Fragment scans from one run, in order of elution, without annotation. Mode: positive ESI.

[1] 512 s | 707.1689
m/z	int (%)
167.0570	6
184.0724	14
223.0635	13
225.0556	7
227.0395	4
287.0075	6
299.0594	11
300.0613	10
301.0577	9
355.0685	15
356.0737	10
357.0686	16
359.0258	9
360.0304	6
361.0259	8
372.1021	6
373.0927	4
707.1701	100

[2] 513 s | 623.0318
m/z	int (%)
269.9389	4
289.9432	6
331.9540	10
351.9592	8
353.9543	5
373.9645	4
393.9701	21
413.9763	15
415.9718	12
455.9868	20
457.9804	7
475.9933	23
477.9902	36
478.9863	5
540.0057	100
541.0096	12
558.0166	30
623.0312	91

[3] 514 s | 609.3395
m/z	int (%)
114.0942	3
125.0827	3
173.1531	3
178.1308	3
193.1935	3
294.2768	3
435.2227	3
607.3285	3
607.4061	2
609.3378	100

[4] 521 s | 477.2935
m/z	int (%)
147.1165	8
177.0113	4
196.1696	4
251.0455	4
253.0432	100
254.0518	11
271.0516	13
309.1069	46
310.1081	10
327.1139	8
365.1671	32
366.1684	4
367.1754	4
383.1744	4
475.3293	6

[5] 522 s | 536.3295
m/z	int (%)
121.0996	5
253.0452	19
271.0488	6
281.2945	9
282.2794	100
283.2791	18
299.3109	10
309.1036	13
310.1027	5
310.3027	4
355.0667	5
365.1651	6
421.2291	5
534.5848	5

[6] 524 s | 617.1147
m/z	int (%)
167.0551	8
223.0660	16
224.0723	8
225.0601	10
227.0432	9
287.0027	8
299.0619	23
300.0629	22
301.0604	15
331.9543	10
351.9566	6
355.0647	5
357.0695	14
358.0703	7
477.9942	8
540.0078	11
558.0168	8
617.1173	100

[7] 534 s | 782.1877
m/z	int (%)
223.0641	7
224.0624	7
225.0633	6
285.0117	10
287.0132	5
299.0624	12
300.0624	7
301.0567	10
355.0697	10
356.0759	7
357.0705	17
358.0683	6
359.0318	10
360.0260	8
361.0244	14
371.1052	5
372.1023	5
782.1896	100

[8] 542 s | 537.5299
m/z	int (%)
107.9688	4
109.0581	5
253.0416	5
255.2554	5
256.2625	6
257.2751	5
262.2501	11
266.2725	5
281.3005	15
282.2781	100
283.2830	26
299.3076	18
300.3044	14
310.2934	5
409.8047	5
535.2656	8
535.4394	5

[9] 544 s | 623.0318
m/z	int (%)
269.9365	5
289.9429	7
290.9289	4
331.9545	11
351.9606	8
393.9706	25
395.9680	4
413.9770	13
415.9736	14
455.9879	20
457.9796	6
475.9928	22
477.9904	37
478.9892	4
540.0063	100
541.0092	11
558.0170	31
623.0327	90

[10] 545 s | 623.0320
m/z	int (%)
289.9434	6
290.9292	5
329.9570	4
331.9536	11
351.9604	9
373.9627	5
393.9711	19
413.9760	14
415.9733	15
455.9881	20
457.9833	6
475.9935	20
477.9897	36
540.0059	100
541.0061	12
558.0175	33
559.0187	5
623.0317	100

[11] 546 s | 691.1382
m/z	int (%)
181.9866	2
184.0727	5
223.0612	13
224.0637	9
225.0459	5
226.0368	3
227.0434	4
297.0907	3
299.0693	8
301.0640	14
302.0628	4
355.0702	3
357.0653	12
361.0285	3
445.2776	3
573.3842	3
689.4880	6
691.1382	100

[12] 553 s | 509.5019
m/z	int (%)
201.0389	3
226.2146	12
226.2437	3
253.2618	21
254.2472	72
255.2506	14
256.2623	7
271.2752	23
281.2928	9
282.2795	100
283.2846	15
284.2803	5
299.3033	14
300.3105	5
310.3129	3
371.0629	3
381.2900	3
469.3796	4

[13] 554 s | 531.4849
m/z	int (%)
283.2604	4
371.3523	4
529.3730	9
529.4044	7
531.4816	100

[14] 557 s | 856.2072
m/z	int (%)
223.0650	18
225.0609	8
240.0936	8
285.0079	12
299.0605	19
300.0670	17
301.0648	11
341.0155	8
355.0688	34
356.0693	26
357.0697	32
358.0862	13
359.0286	8
359.0684	9
360.0294	17
361.0241	8
431.0907	13
856.2028	100

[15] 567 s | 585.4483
m/z	int (%)
175.1212	5
177.1240	4
178.1297	6
197.1471	4
227.1252	5
231.1658	5
270.1012	5
296.0675	4
308.2875	6
309.3083	4
333.1713	6
349.9600	5
393.9751	5
558.0090	18
582.3989	5
583.4387	10
583.4963	14
585.4496	100

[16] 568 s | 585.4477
m/z	int (%)
163.0720	9
177.1283	8
280.2573	6
281.2743	7
282.2742	5
292.9637	5
299.3058	5
308.2893	5
455.9744	6
475.9939	5
537.9968	5
558.0156	27
583.4838	31
585.4468	100

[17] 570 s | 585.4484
m/z	int (%)
165.0851	8
264.2754	4
281.2637	5
309.3006	4
333.1644	4
413.2686	4
485.3596	4
529.3834	6
530.3725	4
557.9534	4
558.0145	9
583.3848	6
583.4923	4
585.4476	100

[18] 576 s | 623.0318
m/z	int (%)
289.9420	7
331.9536	10
333.9510	4
351.9602	9
353.9550	5
393.9712	23
413.9767	15
415.9725	12
455.9862	21
457.9861	6
475.9946	21
477.9903	40
478.9883	6
540.0060	99
541.0079	10
558.0172	25
559.0144	4
623.0318	100

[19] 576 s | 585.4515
m/z	int (%)
95.0852	6
97.0909	6
141.0823	5
164.9505	6
177.1277	12
273.1755	7
293.2998	6
425.2232	6
436.0004	5
529.3861	16
558.0178	13
583.4365	12
585.4467	100

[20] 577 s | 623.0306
m/z	int (%)
287.9449	4
289.9425	5
290.9256	4
329.9587	4
331.9544	10
351.9590	7
373.9658	4
393.9700	21
413.9771	12
415.9710	14
455.9867	18
457.9853	6
475.9931	21
477.9889	34
540.0062	95
541.0117	12
558.0157	35
623.0321	100

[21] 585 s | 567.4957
m/z	int (%)
125.0751	3
227.2056	3
233.2385	3
281.2954	4
282.2775	44
283.2879	5
299.3090	6
309.3281	6
310.3098	15
311.3097	6
328.3394	3
564.6015	4
565.4733	4
567.4966	100

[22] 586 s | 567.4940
m/z	int (%)
181.1024	3
257.1540	3
268.2757	3
282.2825	26
283.2776	4
284.2875	3
299.3060	7
310.3096	25
311.3083	5
524.3317	3
564.3805	3
565.4783	6
565.5956	3
567.4949	100

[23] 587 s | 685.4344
m/z	int (%)
685.4351	100

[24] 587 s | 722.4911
m/z	int (%)
439.2026	9
440.2062	2
495.2657	51
496.2683	15
497.2723	2
551.3274	54
552.3316	19
553.3329	4
607.3904	44
608.3941	17
609.3953	3
663.4537	22
664.4568	10
665.4596	2
685.4347	100
686.4396	5

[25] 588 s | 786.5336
m/z	int (%)
123.0916	5
124.0872	100
125.0841	16
439.2039	4
495.2653	20
496.2707	5
497.2757	2
551.3304	26
552.3312	11
607.3885	25
608.3936	11
609.4035	3
663.4523	14
664.4547	7

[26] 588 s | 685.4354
m/z	int (%)
685.4354	100

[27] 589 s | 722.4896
m/z	int (%)
439.2013	9
440.2097	2
495.2661	47
496.2673	15
497.2756	3
551.3282	48
552.3309	17
553.3365	3
607.3902	32
608.3936	14
609.3970	3
663.4540	16
664.4561	7
665.4612	2
685.4360	100
686.4357	5

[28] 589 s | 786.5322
m/z	int (%)
123.0940	2
124.0860	100
125.0886	12
126.0771	3
439.2048	3
440.2090	3
495.2649	19
496.2666	8
551.3296	21
552.3271	8
607.3936	18
608.3964	9
663.4532	9
664.4589	4

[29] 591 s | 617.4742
m/z	int (%)
287.9437	2
351.9634	3
413.9789	2
415.9722	3
455.9879	4
475.9934	5
477.9890	6
540.0026	14
558.0096	7
559.5172	100
560.5220	29
561.5174	5
615.4836	3
615.5760	3
617.4673	3

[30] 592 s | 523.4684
m/z	int (%)
109.1032	2
148.0014	4
315.1913	2
521.3287	2
523.4704	100

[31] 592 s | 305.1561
m/z	int (%)
212.2300	6
214.9729	5
303.1460	8
303.3089	7
305.1546	100

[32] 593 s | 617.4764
m/z	int (%)
239.1479	6
251.1588	3
289.9497	4
291.9341	4
331.0029	3
331.9537	9
334.0838	3
393.9609	6
455.9838	6
475.9876	7
477.9889	13
540.0093	22
558.0462	5
559.5186	100
560.5191	47
561.5173	8
615.4345	4
615.5801	11

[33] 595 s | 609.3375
m/z	int (%)
119.9563	4
163.1089	4
239.0960	5
262.1257	4
291.1732	4
415.0574	4
607.4154	5
609.3411	100

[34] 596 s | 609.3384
m/z	int (%)
110.0702	6
239.0952	8
275.1027	5
341.2737	5
373.0799	7
419.0116	5
537.3218	6
607.4031	8
609.3367	100

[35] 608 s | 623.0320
m/z	int (%)
287.9458	6
331.9531	17
352.9492	5
353.9528	6
393.9709	19
395.9648	6
413.9756	13
415.9752	16
455.9887	22
457.9837	8
475.9889	22
477.9882	36
478.9796	6
540.0065	100
541.0103	12
558.0157	31
559.0137	6
623.0311	81

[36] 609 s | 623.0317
m/z	int (%)
287.9455	6
289.9434	10
331.9524	13
351.9565	12
353.9569	5
373.9649	5
393.9716	19
413.9771	13
415.9702	15
455.9869	21
457.9822	5
475.9926	28
477.9899	37
478.9923	5
540.0064	100
541.0073	16
558.0178	30
623.0319	89

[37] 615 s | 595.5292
m/z	int (%)
172.9801	5
239.0983	5
261.1082	6
310.3091	8
311.3033	5
312.3402	6
323.1460	8
467.2475	5
593.3747	8
593.5172	44
595.5270	100

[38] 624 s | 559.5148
m/z	int (%)
138.9778	5
559.5193	100

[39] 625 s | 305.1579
m/z	int (%)
199.9766	5
212.2359	12
214.9867	6
303.1411	8
303.2828	5
305.1554	100

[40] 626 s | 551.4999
m/z	int (%)
202.0970	4
225.0330	4
313.1255	4
423.1708	4
549.3732	4
551.4999	100

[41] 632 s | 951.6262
m/z	int (%)
140.9744	6
317.1582	12
393.1945	6
551.2165	6
910.9874	9
951.6251	100

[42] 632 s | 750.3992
m/z	int (%)
226.9802	3
442.3300	3
694.3464	3
709.3803	100
710.3824	43
711.3794	38
712.3851	12
713.3914	3
748.5802	3

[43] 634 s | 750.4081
m/z	int (%)
693.3566	3
709.3801	100
710.3834	42
711.3819	44
712.3846	13
713.3795	2
750.4086	2

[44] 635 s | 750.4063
m/z	int (%)
693.3447	3
709.3798	100
710.3834	44
711.3806	51
712.3807	14
713.3842	3

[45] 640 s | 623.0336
m/z	int (%)
289.9402	8
331.9532	13
351.9575	12
353.9504	12
373.9592	8
393.9700	18
395.9670	9
413.9767	13
415.9697	13
455.9837	22
475.9977	18
477.9871	20
478.9829	8
540.0056	84
541.0103	12
558.0212	26
621.4233	11
623.0321	100

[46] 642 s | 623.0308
m/z	int (%)
269.9383	7
289.9423	7
290.9256	6
331.9549	15
349.9689	6
351.9618	9
354.9383	8
393.9733	23
413.9764	21
415.9707	13
455.9915	10
475.9901	25
477.9893	39
478.9710	6
540.0038	100
541.0129	12
558.0171	27
623.0329	97

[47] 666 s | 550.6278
m/z	int (%)
270.2433	6
298.3527	6
550.6281	100

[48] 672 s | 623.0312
m/z	int (%)
270.9767	9
290.9270	10
331.9530	10
351.9603	12
393.9734	29
395.9639	9
411.9853	8
413.9764	23
415.9715	10
455.9888	19
475.9930	12
477.9849	45
494.0034	12
540.0063	87
541.0122	15
558.0190	36
621.4190	21
623.0308	100

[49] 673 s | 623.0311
m/z	int (%)
123.9983	10
204.9739	10
269.9394	9
289.9423	11
331.9478	27
393.9660	31
394.9740	11
413.9791	18
415.9718	17
455.9828	14
475.9984	40
477.9852	42
540.0048	100
541.0153	12
558.0215	35
559.0272	8
621.4110	17
623.0340	74

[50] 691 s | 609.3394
m/z	int (%)
140.0831	4
168.0391	4
269.0352	4
283.2511	4
293.9947	4
450.9842	4
607.4138	6
609.3385	100

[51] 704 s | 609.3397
m/z	int (%)
115.9621	7
116.9683	5
137.0518	5
198.9898	5
232.9710	6
241.9437	5
248.1657	6
292.9654	5
441.1533	5
607.4041	7
609.3378	100

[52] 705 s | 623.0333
m/z	int (%)
247.9269	6
289.9414	11
331.9561	12
332.9468	9
352.9534	10
393.9717	17
395.9667	10
411.9766	7
413.9738	21
455.9885	28
475.9924	10
477.9834	27
478.9946	7
540.0055	100
558.0132	22
619.4301	8
621.4157	20
623.0259	97

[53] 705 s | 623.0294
m/z	int (%)
125.9920	10
269.9335	13
291.9483	9
309.9495	9
331.9576	14
351.9573	13
393.9729	27
413.9811	17
415.9719	11
455.9876	19
457.9853	15
475.9929	32
477.9862	50
540.0034	100
541.0014	8
558.0125	40
621.4271	18
623.0316	76

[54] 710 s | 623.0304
m/z	int (%)
268.9836	10
331.9573	14
333.9561	12
351.9618	17
393.9655	30
395.9617	11
413.9800	17
415.9705	13
455.9820	12
457.9843	11
475.9867	29
477.9921	35
478.9738	10
540.0033	100
541.0003	12
558.0172	25
621.4141	16
623.0324	100

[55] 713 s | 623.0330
m/z	int (%)
287.9436	7
289.9497	13
290.0023	9
351.9547	12
352.9467	9
353.9512	8
393.9711	22
413.9858	14
415.9718	12
455.9879	19
475.9948	36
477.9901	31
540.0073	94
541.0099	22
558.0166	30
559.0079	9
621.4070	20
623.0303	100

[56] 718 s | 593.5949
m/z	int (%)
156.1796	5
172.9792	6
293.2265	7
309.3229	16
310.3110	100
311.3146	21
327.3382	17
392.0126	7
591.3795	7

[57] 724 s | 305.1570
m/z	int (%)
135.1201	3
179.0740	3
212.2386	12
213.2377	3
235.0589	3
303.1393	6
305.1552	100

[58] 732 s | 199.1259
m/z	int (%)
98.0631	2
123.0379	6
130.9675	4
139.0310	2
148.9777	28
149.9791	3
150.9746	13
153.0481	9
153.0858	3
158.9742	3
169.0371	3
169.0784	19
170.0915	4
181.1147	100
182.1202	13
183.0936	2

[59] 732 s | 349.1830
m/z	int (%)
119.0097	4
145.0999	3
152.0644	3
179.0637	3
202.0066	3
204.0211	6
227.0291	4
228.0216	9
229.0154	15
230.0187	5
245.0425	4
251.0364	4
268.0612	73
269.0640	8
270.0589	25
309.0873	4
347.1640	3
349.1842	100

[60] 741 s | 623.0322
m/z	int (%)
287.9469	4
289.9425	6
290.9271	5
329.9572	4
331.9530	12
351.9602	8
393.9708	20
413.9769	15
415.9734	12
455.9868	17
457.9800	7
475.9927	19
477.9891	32
540.0058	100
541.0091	12
558.0163	25
559.0201	5
623.0320	97

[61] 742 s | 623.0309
m/z	int (%)
287.9478	5
289.9422	6
331.9530	11
333.9493	5
351.9596	10
373.9637	5
393.9694	21
413.9773	15
415.9714	13
455.9867	22
457.9833	8
475.9937	23
477.9891	37
478.9845	5
540.0061	100
541.0076	10
558.0167	34
623.0324	92

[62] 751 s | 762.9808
m/z	int (%)
282.8805	15
540.0092	22
602.0261	56
622.0309	12
655.9659	8
673.9594	9
675.9700	12
677.9654	95
678.9702	17
693.9631	10
695.9777	100
696.9789	38
711.9722	18
713.9671	9
721.9578	51
738.9771	9
739.9636	67
740.9672	20

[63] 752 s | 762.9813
m/z	int (%)
226.8952	7
477.9880	7
497.9990	7
519.9978	8
540.0047	12
602.0197	43
603.0205	10
675.9678	7
677.9641	65
693.9623	7
695.9749	100
696.9746	18
711.9728	6
719.9647	8
721.9550	36
722.9655	7
739.9679	64
740.9609	9

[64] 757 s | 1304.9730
m/z	int (%)
266.9133	6
282.8823	5
303.8948	3
622.0314	6
683.9544	15
684.9476	5
685.9457	4
701.9622	100
702.9591	16
703.9627	49
704.9710	10
705.9595	6
706.0124	4
711.9549	8
713.9520	4
724.9887	6
739.9622	5
1304.9722	20

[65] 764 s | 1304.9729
m/z	int (%)
266.9097	4
296.9106	3
347.8225	3
622.0295	22
683.9575	8
684.9514	4
685.9418	5
701.9627	100
702.9639	16
703.9625	51
704.9658	14
705.9767	6
711.9474	5
712.9692	3
721.9415	3
851.9247	3
1049.9078	3
1304.9673	18

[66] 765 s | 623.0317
m/z	int (%)
289.9447	7
290.9270	4
331.9538	11
351.9602	8
353.9557	5
393.9706	22
395.9659	4
413.9771	12
415.9717	13
455.9880	20
457.9838	7
475.9934	23
477.9883	39
478.9855	4
540.0063	100
541.0082	11
558.0159	37
623.0320	97

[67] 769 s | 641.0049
m/z	int (%)
279.8975	14
285.8922	15
496.1541	15
541.0032	19
575.1602	15
582.0096	15
602.0204	100
622.0402	16
638.9795	19

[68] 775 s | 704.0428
m/z	int (%)
255.8753	6
439.7657	6
539.9996	9
582.0185	7
602.0212	17
622.0362	19
642.4907	6
644.0109	100
645.0264	11
646.0140	10
686.0018	5

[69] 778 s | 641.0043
m/z	int (%)
230.8867	11
517.9984	10
602.0231	100
603.0247	13
622.0158	14
640.9950	11

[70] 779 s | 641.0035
m/z	int (%)
375.8009	14
499.6932	12
545.2859	14
602.0184	100
603.0202	16
622.0261	14
637.9800	18

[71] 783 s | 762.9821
m/z	int (%)
477.9875	10
502.0011	11
518.0075	9
539.9984	24
564.0306	12
602.0252	68
603.0155	11
622.0287	12
675.9822	13
677.9639	88
693.9720	13
695.9728	100
696.9683	13
697.9785	17
721.9592	71
722.9625	10
739.9651	84
740.9673	19

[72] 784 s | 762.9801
m/z	int (%)
393.9709	8
415.9717	9
520.0025	10
540.0016	23
602.0211	34
603.0259	14
622.0284	8
675.9534	14
677.9634	78
678.9730	9
693.9610	12
694.9764	9
695.9752	100
696.9731	16
718.9830	9
721.9455	54
722.9520	8
739.9647	49

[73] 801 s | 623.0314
m/z	int (%)
287.9496	5
289.9436	7
291.9373	5
331.9547	13
351.9607	9
353.9546	5
373.9646	5
393.9712	24
413.9776	14
415.9721	14
455.9876	22
457.9816	7
475.9937	24
477.9899	41
540.0062	100
541.0101	11
558.0171	35
623.0324	100

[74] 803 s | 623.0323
m/z	int (%)
269.9371	4
289.9437	6
329.9573	4
331.9531	11
351.9598	9
373.9649	5
393.9710	22
395.9665	4
413.9775	15
415.9726	13
455.9878	19
457.9840	5
475.9931	23
477.9891	35
540.0060	100
541.0101	10
558.0159	33
623.0322	96

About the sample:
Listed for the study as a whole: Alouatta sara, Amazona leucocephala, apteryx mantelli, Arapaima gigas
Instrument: maXis
Run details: extract: methanol, 6x diluted; method: Kinetex Polar C18, qTOF maXis, positive mode
Study: FB-IIN-GNPS Bile acids animal extracts 88 pos
